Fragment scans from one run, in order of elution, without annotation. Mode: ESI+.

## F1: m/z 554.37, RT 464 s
74.84 / 0.23
103.08 / 0.22
151.04 / 0.19
158.96 / 0.20
163.00 / 0.21
226.94 / 0.23
289.08 / 0.20
410.75 / 0.29
422.69 / 0.21
452.12 / 0.25
498.30 / 0.19
551.48 / 0.23
554.17 / 0.27
554.38 / 1.00

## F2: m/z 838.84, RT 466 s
78.50 / 0.28
83.69 / 0.33
93.16 / 0.28
158.96 / 0.47
226.95 / 1.00
244.15 / 0.36
277.23 / 0.30
286.99 / 0.30
294.93 / 0.32
362.93 / 0.32
407.22 / 0.33
437.18 / 0.28
474.25 / 0.28
499.86 / 0.29

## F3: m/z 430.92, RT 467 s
102.86 / 0.51
120.79 / 0.55
131.09 / 0.61
158.96 / 1.00
226.95 / 0.47
227.96 / 0.55
238.93 / 0.49
244.02 / 0.52
252.88 / 0.45
277.14 / 0.47
311.29 / 0.45
374.19 / 0.49
429.26 / 0.48
431.31 / 0.44

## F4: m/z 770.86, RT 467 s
135.00 / 0.17
156.65 / 0.16
158.97 / 0.46
215.57 / 0.18
226.95 / 1.00
287.16 / 0.21
301.37 / 0.21
301.60 / 0.15
307.20 / 0.15
308.31 / 0.16
352.86 / 0.16
419.29 / 0.17
430.02 / 0.16
687.98 / 0.17

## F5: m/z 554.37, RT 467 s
211.00 / 0.21
215.08 / 0.19
219.12 / 0.17
245.40 / 0.19
281.01 / 0.19
353.20 / 0.17
419.46 / 0.23
474.25 / 0.18
509.83 / 0.20
542.87 / 0.17
551.29 / 0.22
552.69 / 0.20
554.38 / 1.00
554.76 / 0.19

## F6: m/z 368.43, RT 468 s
91.06 / 0.18
113.06 / 0.16
115.76 / 0.12
151.15 / 0.16
154.09 / 0.15
181.04 / 0.13
184.89 / 0.18
205.32 / 0.11
205.87 / 0.15
256.87 / 0.25
351.86 / 0.11
368.04 / 0.14
368.43 / 1.00
368.53 / 0.11

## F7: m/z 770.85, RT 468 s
158.96 / 0.84
226.95 / 1.00
227.95 / 0.37
254.93 / 0.14
292.91 / 0.16
294.94 / 0.14
336.20 / 0.14
420.88 / 0.14
430.91 / 0.16
431.17 / 0.13
475.81 / 0.16
624.81 / 0.14
627.45 / 0.15
769.02 / 0.19

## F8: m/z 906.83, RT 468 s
122.92 / 0.30
154.37 / 0.38
200.04 / 0.27
206.38 / 0.25
226.95 / 1.00
266.21 / 0.27
351.90 / 0.25
362.93 / 0.36
371.17 / 0.40
498.88 / 0.33
509.42 / 0.26
657.54 / 0.28
661.72 / 0.31
775.25 / 0.28

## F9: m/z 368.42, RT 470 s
111.08 / 0.18
125.10 / 0.08
130.17 / 0.28
170.11 / 0.20
197.06 / 0.14
224.10 / 0.20
232.88 / 0.13
254.20 / 0.26
258.51 / 0.04
324.32 / 0.14
366.03 / 0.18
368.43 / 1.00
368.72 / 0.04
368.77 / 0.07

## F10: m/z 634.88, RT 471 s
140.07 / 0.19
158.97 / 0.76
193.09 / 0.21
203.10 / 0.19
218.93 / 0.25
226.95 / 1.00
243.10 / 0.19
280.53 / 0.21
281.19 / 0.24
296.99 / 0.22
373.88 / 0.19
445.19 / 0.19
510.43 / 0.20
563.40 / 0.19

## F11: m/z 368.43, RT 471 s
64.56 / 0.10
124.59 / 0.05
154.95 / 0.05
179.12 / 0.10
243.14 / 0.11
255.06 / 0.07
285.87 / 0.16
299.06 / 0.16
324.32 / 0.10
365.74 / 0.13
368.42 / 1.00

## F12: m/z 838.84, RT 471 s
158.96 / 0.78
226.95 / 1.00
227.95 / 0.43
270.78 / 0.29
272.18 / 0.33
362.93 / 0.73
418.90 / 0.40
426.20 / 0.34
430.91 / 0.40
462.28 / 0.32
519.28 / 0.29
553.77 / 0.32
726.50 / 0.31
753.55 / 0.34

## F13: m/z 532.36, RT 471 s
100.22 / 0.65
135.29 / 0.53
182.68 / 0.52
206.56 / 0.66
277.19 / 0.56
279.15 / 0.52
281.20 / 0.65
332.96 / 0.61
333.22 / 0.62
346.79 / 0.61
461.36 / 0.56
529.31 / 0.62
529.41 / 0.68
532.34 / 1.00

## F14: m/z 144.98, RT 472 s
54.39 / 0.05
103.95 / 1.00
121.23 / 0.29
121.97 / 0.29
123.64 / 0.18

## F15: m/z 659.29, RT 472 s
64.74 / 0.10
123.07 / 0.13
216.93 / 0.10
226.94 / 0.09
277.07 / 0.09
284.10 / 0.10
349.20 / 0.10
479.82 / 0.11
495.29 / 0.09
543.49 / 0.11
657.10 / 0.11
659.28 / 1.00
659.42 / 0.12
659.59 / 0.10

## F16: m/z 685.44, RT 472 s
135.12 / 0.23
159.32 / 0.26
335.14 / 0.27
366.82 / 0.30
371.17 / 0.28
402.18 / 0.27
532.36 / 0.34
549.42 / 0.23
556.88 / 0.23
574.85 / 0.24
575.49 / 0.23
683.63 / 0.40
685.44 / 1.00
685.63 / 0.52

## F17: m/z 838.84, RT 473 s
62.48 / 0.25
133.02 / 0.24
150.53 / 0.29
158.97 / 0.69
226.95 / 1.00
322.92 / 0.20
362.93 / 0.33
389.17 / 0.22
473.96 / 0.21
499.14 / 0.27
501.35 / 0.23
777.58 / 0.21
809.56 / 0.20
839.05 / 0.22

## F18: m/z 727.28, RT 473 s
184.88 / 0.07
220.49 / 0.07
409.15 / 0.07
573.93 / 0.07
581.46 / 0.07
659.28 / 1.00
659.38 / 0.10
660.29 / 0.39
661.29 / 0.21
677.31 / 0.12
679.31 / 0.07
685.44 / 0.34
686.45 / 0.11
727.47 / 0.08

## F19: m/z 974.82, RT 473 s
60.60 / 0.17
99.89 / 0.17
121.73 / 0.16
135.00 / 0.16
226.95 / 0.73
267.10 / 0.17
269.69 / 0.16
290.96 / 0.15
333.27 / 0.15
430.91 / 0.27
503.17 / 0.16
659.28 / 1.00
660.28 / 0.38
661.28 / 0.16

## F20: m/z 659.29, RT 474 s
161.02 / 0.02
184.88 / 0.04
252.90 / 0.02
298.92 / 0.02
310.96 / 0.02
337.02 / 0.03
383.15 / 0.03
391.16 / 0.10
392.17 / 0.03
405.24 / 0.02
411.18 / 0.02
451.82 / 0.02
516.95 / 0.02
659.29 / 1.00

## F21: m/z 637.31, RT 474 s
147.12 / 0.33
163.02 / 0.13
226.95 / 0.13
227.04 / 0.16
239.04 / 0.11
337.02 / 0.85
339.04 / 0.11
393.08 / 0.70
469.11 / 0.17
525.18 / 0.32
526.17 / 0.21
581.24 / 1.00
582.24 / 0.36
637.31 / 0.20

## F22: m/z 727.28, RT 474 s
252.88 / 0.09
303.17 / 0.07
347.82 / 0.07
384.82 / 0.06
507.86 / 0.07
659.29 / 1.00
659.36 / 0.11
660.29 / 0.46
661.29 / 0.11
662.29 / 0.07
677.30 / 0.12
685.44 / 0.15
686.43 / 0.06
727.64 / 0.07

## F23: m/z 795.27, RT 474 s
90.98 / 0.11
157.09 / 0.14
164.10 / 0.12
226.95 / 0.26
320.92 / 0.12
420.86 / 0.11
478.81 / 0.13
544.30 / 0.11
654.88 / 0.11
659.29 / 1.00
660.29 / 0.43
727.28 / 0.14
793.54 / 0.23
795.52 / 0.19

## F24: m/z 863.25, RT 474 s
158.96 / 0.88
223.14 / 0.37
226.95 / 0.84
227.10 / 0.26
227.95 / 0.49
230.26 / 0.29
244.89 / 0.30
297.16 / 0.27
453.20 / 0.27
454.31 / 0.31
550.03 / 0.28
659.29 / 1.00
660.29 / 0.45
677.28 / 0.27

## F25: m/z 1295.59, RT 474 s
90.98 / 0.10
158.96 / 0.16
362.90 / 0.10
498.89 / 0.11
655.69 / 0.11
658.98 / 0.09
659.29 / 1.00
660.29 / 0.63
661.09 / 0.11
661.27 / 0.12
677.27 / 0.14
678.29 / 0.09
943.99 / 0.13
1025.60 / 0.10

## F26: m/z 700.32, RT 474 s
133.76 / 0.03
158.97 / 0.05
226.95 / 0.15
510.78 / 0.03
587.40 / 0.03
620.97 / 0.03
638.31 / 0.04
659.28 / 1.00
660.22 / 0.05
660.29 / 0.45
661.30 / 0.08
661.36 / 0.04
662.30 / 0.03
677.29 / 0.05

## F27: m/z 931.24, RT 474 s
158.96 / 0.72
206.63 / 0.34
226.95 / 1.00
239.13 / 0.31
258.29 / 0.34
264.13 / 0.32
293.14 / 0.43
295.09 / 0.33
298.15 / 0.42
406.21 / 0.34
627.55 / 0.37
659.28 / 0.85
727.26 / 0.39
813.87 / 0.37

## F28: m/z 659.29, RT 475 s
122.64 / 0.07
135.00 / 0.08
184.89 / 0.08
188.07 / 0.08
299.21 / 0.09
327.09 / 0.12
383.16 / 0.08
422.54 / 0.07
439.20 / 0.13
521.21 / 0.10
551.32 / 0.12
659.16 / 0.08
659.29 / 1.00
659.51 / 0.08

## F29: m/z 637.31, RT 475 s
127.73 / 0.22
147.12 / 0.56
158.96 / 0.56
226.95 / 0.54
294.35 / 0.27
337.03 / 1.00
338.03 / 0.29
469.13 / 0.30
525.17 / 0.49
529.09 / 0.24
581.25 / 0.30
582.24 / 0.35
635.40 / 0.26
637.38 / 0.38

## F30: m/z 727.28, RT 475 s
108.58 / 0.23
135.01 / 0.25
181.08 / 0.24
226.95 / 0.55
265.20 / 0.24
571.29 / 0.27
659.29 / 0.74
660.29 / 0.55
685.43 / 1.00
685.52 / 0.24
686.44 / 0.55
686.49 / 0.26
725.14 / 0.24
727.63 / 0.27

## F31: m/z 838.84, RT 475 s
90.98 / 0.37
156.40 / 0.35
158.97 / 0.70
226.95 / 1.00
227.95 / 0.39
268.07 / 0.33
291.17 / 0.34
294.94 / 0.53
362.93 / 0.42
367.19 / 0.36
429.34 / 0.32
430.92 / 0.51
491.38 / 0.36
577.30 / 0.33

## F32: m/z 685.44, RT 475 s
80.91 / 0.18
103.01 / 0.21
117.09 / 0.24
155.52 / 0.30
158.96 / 0.20
162.96 / 0.23
184.96 / 0.25
197.13 / 0.23
322.13 / 0.18
323.28 / 0.18
500.34 / 0.18
627.38 / 0.19
683.42 / 0.23
685.44 / 1.00

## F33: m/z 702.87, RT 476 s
90.92 / 0.14
158.96 / 1.00
161.36 / 0.15
204.18 / 0.16
226.95 / 0.77
227.95 / 0.19
293.97 / 0.14
345.25 / 0.14
362.93 / 0.14
362.95 / 0.15
461.31 / 0.14
563.35 / 0.15
659.29 / 0.27
660.27 / 0.31

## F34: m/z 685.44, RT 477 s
90.98 / 0.22
115.08 / 0.26
162.94 / 0.20
196.10 / 0.23
267.00 / 0.25
291.97 / 0.27
359.02 / 0.22
517.08 / 0.30
616.43 / 0.22
666.81 / 0.24
683.39 / 0.29
685.44 / 1.00
685.52 / 0.26
685.55 / 0.30

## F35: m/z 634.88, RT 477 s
68.68 / 0.19
122.10 / 0.21
158.97 / 0.59
221.04 / 0.19
226.95 / 1.00
227.94 / 0.25
237.12 / 0.22
260.99 / 0.20
283.27 / 0.21
305.18 / 0.39
337.02 / 0.23
440.14 / 0.22
483.85 / 0.25
598.39 / 0.22

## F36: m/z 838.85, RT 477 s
51.83 / 0.15
133.80 / 0.15
158.97 / 0.20
184.90 / 0.17
226.95 / 1.00
287.01 / 0.19
294.95 / 0.20
362.92 / 0.27
372.25 / 0.16
401.31 / 0.16
438.83 / 0.19
522.76 / 0.16
602.35 / 0.17
799.68 / 0.15

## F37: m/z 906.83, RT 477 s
105.40 / 0.24
226.95 / 1.00
226.98 / 0.34
227.99 / 0.26
235.11 / 0.27
294.94 / 0.22
362.93 / 0.34
363.02 / 0.22
431.91 / 0.24
456.87 / 0.28
477.23 / 0.25
498.90 / 0.31
576.47 / 0.23
614.27 / 0.25

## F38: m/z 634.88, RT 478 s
46.08 / 0.27
158.97 / 1.00
226.95 / 0.79
227.95 / 0.35
246.98 / 0.28
270.99 / 0.23
271.15 / 0.29
309.87 / 0.27
322.89 / 0.23
362.92 / 0.31
371.16 / 0.26
418.34 / 0.26
604.20 / 0.23
633.13 / 0.24

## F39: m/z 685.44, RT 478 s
158.96 / 0.25
210.64 / 0.23
213.83 / 0.28
285.12 / 0.23
329.25 / 0.22
333.21 / 0.23
351.19 / 0.24
394.61 / 0.24
467.73 / 0.24
531.37 / 0.29
682.51 / 0.36
683.70 / 0.24
685.44 / 1.00
685.55 / 0.32

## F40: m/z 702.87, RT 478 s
61.42 / 0.28
79.17 / 0.23
110.62 / 0.25
124.05 / 0.27
134.04 / 0.27
137.10 / 0.26
158.96 / 0.72
209.24 / 0.27
226.95 / 1.00
336.19 / 0.26
362.92 / 0.36
505.79 / 0.25
699.67 / 0.25
700.27 / 0.24

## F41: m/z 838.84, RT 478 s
115.07 / 0.12
117.24 / 0.10
151.98 / 0.11
158.97 / 0.21
158.99 / 0.12
175.11 / 0.10
206.61 / 0.13
226.84 / 0.12
226.95 / 1.00
288.09 / 0.11
294.93 / 0.21
362.92 / 0.29
403.34 / 0.12
836.58 / 0.11

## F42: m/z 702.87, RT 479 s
50.18 / 0.15
90.98 / 0.19
131.47 / 0.18
155.43 / 0.15
156.45 / 0.15
158.96 / 0.64
226.95 / 1.00
227.30 / 0.15
230.93 / 0.17
311.92 / 0.19
348.98 / 0.14
659.29 / 0.19
699.50 / 0.15
703.15 / 0.15

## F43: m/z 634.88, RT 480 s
158.97 / 0.29
175.15 / 0.13
179.15 / 0.14
225.34 / 0.13
226.95 / 1.00
227.96 / 0.13
238.46 / 0.13
250.25 / 0.14
262.22 / 0.15
277.15 / 0.15
283.26 / 0.13
437.90 / 0.14
469.81 / 0.17
544.48 / 0.15

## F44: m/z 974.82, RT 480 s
158.97 / 0.18
226.95 / 1.00
228.96 / 0.16
362.93 / 0.30
430.92 / 0.30
439.17 / 0.18
498.90 / 0.18
499.91 / 0.16
630.39 / 0.17
655.93 / 0.16
685.42 / 0.25
706.39 / 0.19
761.51 / 0.20
796.75 / 0.25

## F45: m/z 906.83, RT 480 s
70.33 / 0.31
93.37 / 0.23
119.35 / 0.23
158.96 / 0.30
226.95 / 1.00
242.08 / 0.22
270.98 / 0.23
286.99 / 0.31
294.94 / 0.46
362.92 / 0.65
364.93 / 0.22
430.92 / 0.61
431.34 / 0.24
615.29 / 0.23

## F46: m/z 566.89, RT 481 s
102.09 / 0.22
149.31 / 0.24
158.96 / 0.93
219.08 / 0.23
226.95 / 1.00
229.05 / 0.21
253.11 / 0.23
254.15 / 0.22
292.90 / 0.22
297.00 / 0.24
366.90 / 0.26
524.34 / 0.24
527.74 / 0.23
564.39 / 0.33

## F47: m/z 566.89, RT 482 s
108.17 / 0.25
117.92 / 0.22
148.08 / 0.21
158.96 / 0.89
226.95 / 1.00
227.96 / 0.37
230.93 / 0.26
240.91 / 0.23
299.91 / 0.23
318.99 / 0.25
406.08 / 0.22
432.28 / 0.22
497.32 / 0.23
499.33 / 0.22

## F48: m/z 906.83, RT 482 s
158.96 / 0.25
159.10 / 0.17
222.91 / 0.16
226.95 / 1.00
235.16 / 0.19
308.96 / 0.18
316.21 / 0.16
362.92 / 0.24
430.92 / 0.42
570.77 / 0.17
632.81 / 0.23
796.80 / 0.17
903.10 / 0.18
903.63 / 0.17

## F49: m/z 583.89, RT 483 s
106.96 / 0.31
132.98 / 0.28
173.03 / 0.35
207.00 / 0.27
224.90 / 0.27
241.92 / 0.33
242.91 / 0.29
301.18 / 0.39
446.91 / 0.33
468.26 / 0.31
497.33 / 0.26
541.40 / 0.29
582.37 / 0.37
583.89 / 1.00

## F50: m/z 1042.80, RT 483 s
106.95 / 0.27
158.97 / 0.31
226.95 / 1.00
227.97 / 0.30
288.92 / 0.30
362.96 / 0.35
371.19 / 0.30
430.91 / 0.34
465.31 / 0.35
494.33 / 0.32
566.88 / 0.27
620.92 / 0.33
645.30 / 0.29
649.46 / 0.28

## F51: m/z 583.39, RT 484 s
174.94 / 0.41
263.05 / 0.35
307.07 / 0.38
350.89 / 0.37
372.84 / 0.34
403.02 / 0.32
422.84 / 0.52
423.49 / 0.34
435.21 / 0.33
526.47 / 0.34
580.38 / 0.40
581.34 / 0.33
581.40 / 0.34
583.39 / 1.00

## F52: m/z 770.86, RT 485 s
111.23 / 0.17
114.23 / 0.16
127.52 / 0.21
140.97 / 0.16
158.96 / 0.58
226.95 / 1.00
296.99 / 0.18
305.20 / 0.18
361.24 / 0.17
362.92 / 0.30
429.27 / 0.17
439.13 / 0.17
501.49 / 0.16
734.42 / 0.21

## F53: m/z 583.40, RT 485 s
96.35 / 0.30
175.04 / 0.21
177.10 / 0.21
185.10 / 0.22
222.91 / 0.21
226.95 / 0.26
252.88 / 0.23
263.89 / 0.22
264.93 / 0.24
307.95 / 0.22
469.19 / 0.21
524.34 / 0.30
551.31 / 0.24
583.39 / 1.00

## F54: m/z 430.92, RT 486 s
73.02 / 0.26
90.98 / 0.27
148.92 / 0.31
156.71 / 0.34
158.38 / 0.26
158.96 / 1.00
176.71 / 0.28
182.89 / 0.27
305.19 / 0.29
345.18 / 0.25
350.00 / 0.29
371.23 / 0.26
383.65 / 0.32
429.41 / 0.29

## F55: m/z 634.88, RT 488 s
71.90 / 0.15
98.10 / 0.15
134.60 / 0.14
158.96 / 0.85
226.95 / 1.00
251.13 / 0.15
362.93 / 0.19
377.24 / 0.16
433.25 / 0.16
588.88 / 0.15
610.04 / 0.15
612.08 / 0.15
616.46 / 0.15
631.56 / 0.15

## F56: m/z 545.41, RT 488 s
84.16 / 0.29
123.52 / 0.27
140.98 / 0.26
157.09 / 0.28
188.98 / 0.32
228.76 / 0.28
275.20 / 0.26
291.17 / 0.30
334.17 / 0.29
371.15 / 0.30
485.35 / 0.25
491.30 / 0.27
545.39 / 1.00
545.43 / 0.59

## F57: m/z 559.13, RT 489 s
158.96 / 0.73
162.95 / 0.43
235.14 / 0.46
270.65 / 0.50
277.18 / 0.44
305.20 / 0.43
310.13 / 0.44
349.79 / 0.54
433.19 / 0.45
469.33 / 0.45
557.42 / 0.71
557.46 / 0.65
559.13 / 1.00
559.47 / 0.60

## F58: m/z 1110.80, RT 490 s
65.48 / 0.27
161.52 / 0.27
196.47 / 0.37
226.95 / 1.00
336.93 / 0.23
345.13 / 0.27
362.92 / 0.62
364.65 / 0.31
430.91 / 0.32
436.24 / 0.26
447.28 / 0.23
608.87 / 0.26
665.51 / 0.24
1065.22 / 0.22

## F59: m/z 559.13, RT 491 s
122.10 / 0.28
158.96 / 0.35
222.90 / 0.27
240.92 / 0.29
262.90 / 0.32
308.87 / 0.34
445.28 / 0.30
495.31 / 0.30
539.34 / 0.30
556.38 / 0.30
559.13 / 1.00
559.40 / 0.54
559.45 / 0.56
559.51 / 0.41

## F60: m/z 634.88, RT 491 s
89.22 / 0.19
90.98 / 0.18
135.00 / 0.18
158.96 / 0.47
185.78 / 0.17
226.95 / 1.00
362.92 / 0.16
366.23 / 0.18
485.32 / 0.16
487.31 / 0.17
509.36 / 0.16
598.40 / 0.19
634.53 / 0.16
635.10 / 0.17

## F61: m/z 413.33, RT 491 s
69.32 / 0.33
78.46 / 0.30
95.78 / 0.41
119.09 / 0.49
133.10 / 0.32
142.96 / 0.38
205.09 / 0.25
263.16 / 0.34
303.23 / 0.44
371.17 / 0.21
371.20 / 0.23
387.18 / 0.21
413.32 / 1.00

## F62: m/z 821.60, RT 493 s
112.08 / 0.43
226.97 / 0.35
265.13 / 0.29
279.16 / 0.28
284.87 / 0.30
441.30 / 0.35
449.16 / 0.30
574.80 / 0.31
633.76 / 0.29
670.76 / 0.27
778.88 / 0.30
786.50 / 0.28
821.60 / 1.00
821.70 / 0.33

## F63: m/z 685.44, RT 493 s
137.06 / 0.07
142.09 / 0.08
162.94 / 0.11
221.14 / 0.08
226.95 / 0.11
298.90 / 0.09
334.89 / 0.08
343.22 / 0.08
452.77 / 0.08
658.40 / 0.08
678.67 / 0.09
685.43 / 1.00
685.52 / 0.08
685.57 / 0.10

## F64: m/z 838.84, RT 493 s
99.87 / 0.17
136.28 / 0.16
158.96 / 0.44
162.93 / 0.14
226.95 / 1.00
227.96 / 0.19
254.88 / 0.16
294.93 / 0.22
362.92 / 0.29
430.91 / 0.18
454.37 / 0.14
625.45 / 0.14
631.54 / 0.15
644.21 / 0.14

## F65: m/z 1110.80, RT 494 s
74.82 / 0.24
100.16 / 0.24
133.00 / 0.26
158.96 / 0.66
166.87 / 0.24
226.95 / 1.00
228.97 / 0.24
362.93 / 0.36
430.91 / 0.33
498.88 / 0.36
604.81 / 0.28
638.80 / 0.28
680.92 / 0.35
825.83 / 0.31

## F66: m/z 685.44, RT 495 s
95.09 / 0.12
159.97 / 0.12
242.45 / 0.13
263.13 / 0.15
342.23 / 0.11
382.87 / 0.11
415.30 / 0.12
556.40 / 0.11
572.79 / 0.11
612.30 / 0.11
683.88 / 0.12
685.44 / 1.00
685.57 / 0.23
685.62 / 0.25

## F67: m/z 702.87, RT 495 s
116.96 / 0.14
158.96 / 0.60
222.29 / 0.15
226.95 / 1.00
227.00 / 0.12
275.12 / 0.11
362.95 / 0.13
396.98 / 0.13
428.31 / 0.11
452.85 / 0.12
491.25 / 0.11
658.43 / 0.13
699.98 / 0.21
700.45 / 0.13

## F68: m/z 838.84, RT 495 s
60.83 / 0.09
84.49 / 0.09
91.86 / 0.10
158.96 / 0.13
195.10 / 0.09
226.95 / 1.00
226.98 / 0.13
241.93 / 0.09
277.09 / 0.09
362.92 / 0.26
430.91 / 0.16
594.82 / 0.10
816.21 / 0.10
818.17 / 0.09

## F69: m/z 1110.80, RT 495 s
158.96 / 0.27
188.98 / 0.24
226.95 / 1.00
243.07 / 0.26
281.18 / 0.24
287.16 / 0.26
294.93 / 0.30
376.98 / 0.27
389.18 / 0.34
430.91 / 0.37
483.83 / 0.28
498.90 / 0.31
520.22 / 0.29
551.94 / 0.24

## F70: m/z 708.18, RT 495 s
158.97 / 0.98
226.94 / 0.50
228.44 / 0.48
300.20 / 0.68
301.20 / 0.50
381.22 / 0.59
381.29 / 0.70
383.72 / 0.51
457.37 / 0.49
661.47 / 0.57
705.11 / 0.55
705.86 / 0.65
706.48 / 0.51
708.18 / 1.00

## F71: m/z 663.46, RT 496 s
192.08 / 0.55
221.09 / 0.35
294.94 / 0.34
327.07 / 0.50
383.14 / 1.00
395.14 / 0.41
421.23 / 0.37
439.19 / 0.72
495.26 / 0.42
496.27 / 0.66
551.34 / 0.47
626.40 / 0.41
660.49 / 0.40
663.78 / 0.35

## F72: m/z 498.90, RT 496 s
90.98 / 0.16
123.11 / 0.16
153.08 / 0.18
158.96 / 1.00
162.95 / 0.21
173.07 / 0.21
217.08 / 0.17
226.95 / 0.29
273.03 / 0.16
363.82 / 0.16
388.90 / 0.18
451.35 / 0.17
457.33 / 0.18
496.34 / 0.16

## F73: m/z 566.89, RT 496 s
90.99 / 0.26
158.96 / 1.00
162.94 / 0.20
167.11 / 0.23
184.88 / 0.20
195.09 / 0.20
222.90 / 0.21
226.95 / 0.61
312.33 / 0.24
379.75 / 0.25
532.40 / 0.27
545.36 / 0.21
545.92 / 0.30
563.37 / 0.22

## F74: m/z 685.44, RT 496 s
150.98 / 0.11
158.97 / 0.22
181.12 / 0.12
281.65 / 0.12
297.31 / 0.12
341.01 / 0.18
502.35 / 0.11
543.35 / 0.11
549.49 / 0.11
650.41 / 0.12
657.17 / 0.13
683.63 / 0.20
685.43 / 1.00
685.63 / 0.13

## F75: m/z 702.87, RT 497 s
51.58 / 0.12
140.96 / 0.13
158.96 / 0.42
226.95 / 1.00
227.96 / 0.12
294.94 / 0.19
332.25 / 0.13
378.22 / 0.14
426.29 / 0.13
670.49 / 0.13
699.29 / 0.14
699.47 / 0.17
700.00 / 0.15
702.49 / 0.12

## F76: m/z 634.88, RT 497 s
117.66 / 0.16
158.76 / 0.17
158.96 / 0.43
226.95 / 1.00
227.95 / 0.21
230.92 / 0.16
258.02 / 0.18
381.19 / 0.18
572.50 / 0.16
590.21 / 0.16
597.89 / 0.16
632.37 / 0.17
632.51 / 0.18
634.76 / 0.23

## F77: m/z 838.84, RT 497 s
155.05 / 0.13
158.96 / 0.42
185.30 / 0.13
226.95 / 1.00
228.97 / 0.14
277.05 / 0.15
294.94 / 0.13
362.93 / 0.28
363.94 / 0.13
430.91 / 0.13
497.30 / 0.13
816.52 / 0.12
836.01 / 0.13
838.69 / 0.12

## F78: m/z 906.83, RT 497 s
150.28 / 0.21
158.61 / 0.15
158.97 / 0.41
164.08 / 0.16
226.95 / 1.00
294.95 / 0.21
296.95 / 0.19
362.92 / 0.16
430.92 / 0.41
472.83 / 0.16
475.97 / 0.15
498.90 / 0.17
565.34 / 0.15
904.13 / 0.16

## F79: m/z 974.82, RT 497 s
126.99 / 0.19
158.96 / 0.16
184.68 / 0.17
226.95 / 1.00
270.98 / 0.21
293.90 / 0.15
362.92 / 0.48
430.90 / 0.41
538.28 / 0.16
573.19 / 0.15
586.42 / 0.16
666.95 / 0.16
698.03 / 0.16
788.02 / 0.17

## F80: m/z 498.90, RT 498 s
90.98 / 0.16
109.10 / 0.17
110.73 / 0.19
136.19 / 0.20
150.48 / 0.20
158.96 / 1.00
159.97 / 0.15
181.09 / 0.19
204.02 / 0.17
213.01 / 0.17
226.95 / 0.50
459.35 / 0.19
496.31 / 0.23
496.84 / 0.17

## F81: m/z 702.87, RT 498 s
90.50 / 0.14
90.98 / 0.14
121.23 / 0.15
128.95 / 0.17
158.96 / 0.53
207.10 / 0.15
226.95 / 1.00
301.21 / 0.14
429.08 / 0.15
445.38 / 0.13
542.47 / 0.13
621.14 / 0.17
692.56 / 0.15
699.49 / 0.14

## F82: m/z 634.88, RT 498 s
50.27 / 0.28
142.50 / 0.45
151.15 / 0.31
158.96 / 0.70
226.95 / 1.00
227.95 / 0.47
277.19 / 0.26
331.21 / 0.27
354.27 / 0.28
437.18 / 0.39
439.19 / 0.29
500.35 / 0.26
634.50 / 0.43
634.60 / 0.32

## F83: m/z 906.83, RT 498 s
103.79 / 0.28
163.11 / 0.27
226.95 / 1.00
231.07 / 0.27
244.05 / 0.27
249.18 / 0.31
294.94 / 0.50
301.22 / 1.00
310.66 / 0.36
362.92 / 0.30
430.91 / 0.54
437.19 / 0.37
625.51 / 0.27
820.52 / 0.33

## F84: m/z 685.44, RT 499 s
102.09 / 0.04
115.07 / 0.04
253.13 / 0.04
427.32 / 0.04
447.83 / 0.04
453.18 / 0.04
483.14 / 0.04
582.88 / 0.04
682.66 / 0.05
682.79 / 0.07
682.94 / 0.05
683.57 / 0.07
683.59 / 0.06
685.44 / 1.00

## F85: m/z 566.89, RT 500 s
58.32 / 0.26
123.04 / 0.28
127.57 / 0.39
157.99 / 0.26
158.96 / 0.64
159.97 / 0.34
226.95 / 1.00
307.24 / 0.37
310.31 / 0.30
393.19 / 0.40
496.26 / 0.32
508.43 / 0.27
537.33 / 0.27
564.39 / 0.27

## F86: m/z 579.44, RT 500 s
179.06 / 0.17
192.11 / 0.18
290.65 / 0.20
301.21 / 1.00
333.21 / 0.20
337.15 / 0.17
438.77 / 0.22
447.34 / 0.23
523.36 / 0.20
561.47 / 0.17
576.70 / 0.18
576.73 / 0.24
577.34 / 0.17
579.33 / 0.17

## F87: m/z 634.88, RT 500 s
68.34 / 0.18
158.96 / 0.32
222.92 / 0.18
226.95 / 1.00
227.96 / 0.17
349.19 / 0.17
389.18 / 0.19
540.86 / 0.21
572.50 / 0.19
578.85 / 0.18
610.11 / 0.17
631.05 / 0.18
631.46 / 0.19
632.41 / 0.19

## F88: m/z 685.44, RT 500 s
120.72 / 0.10
140.97 / 0.11
311.30 / 0.10
362.91 / 0.10
444.80 / 0.10
494.10 / 0.11
523.95 / 0.10
553.44 / 0.11
608.67 / 0.11
665.10 / 0.11
683.57 / 0.16
683.63 / 0.13
685.43 / 1.00
685.70 / 0.10

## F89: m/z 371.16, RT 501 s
115.07 / 0.39
131.00 / 0.40
174.95 / 0.40
219.85 / 0.42
224.90 / 0.48
240.25 / 0.39
255.11 / 0.39
267.00 / 0.53
301.21 / 0.39
302.22 / 0.39
368.42 / 0.88
370.88 / 0.48
371.17 / 1.00
371.28 / 0.42

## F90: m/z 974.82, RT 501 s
53.95 / 0.14
158.97 / 0.20
206.91 / 0.14
226.95 / 1.00
294.94 / 0.24
309.07 / 0.13
362.92 / 0.22
363.29 / 0.13
364.94 / 0.13
374.15 / 0.14
430.91 / 0.36
641.12 / 0.13
811.81 / 0.13
974.81 / 0.14

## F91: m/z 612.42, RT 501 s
119.60 / 0.31
160.97 / 0.32
249.05 / 0.40
270.97 / 0.43
273.19 / 0.34
301.21 / 0.32
304.19 / 0.37
317.09 / 0.36
609.34 / 0.41
609.39 / 0.45
609.43 / 0.36
609.75 / 0.36
612.34 / 0.36
612.41 / 1.00

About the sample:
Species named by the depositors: Actinomyces
MS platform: maXis
Data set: ICBG Stuffs Upload
Tags: proteomics
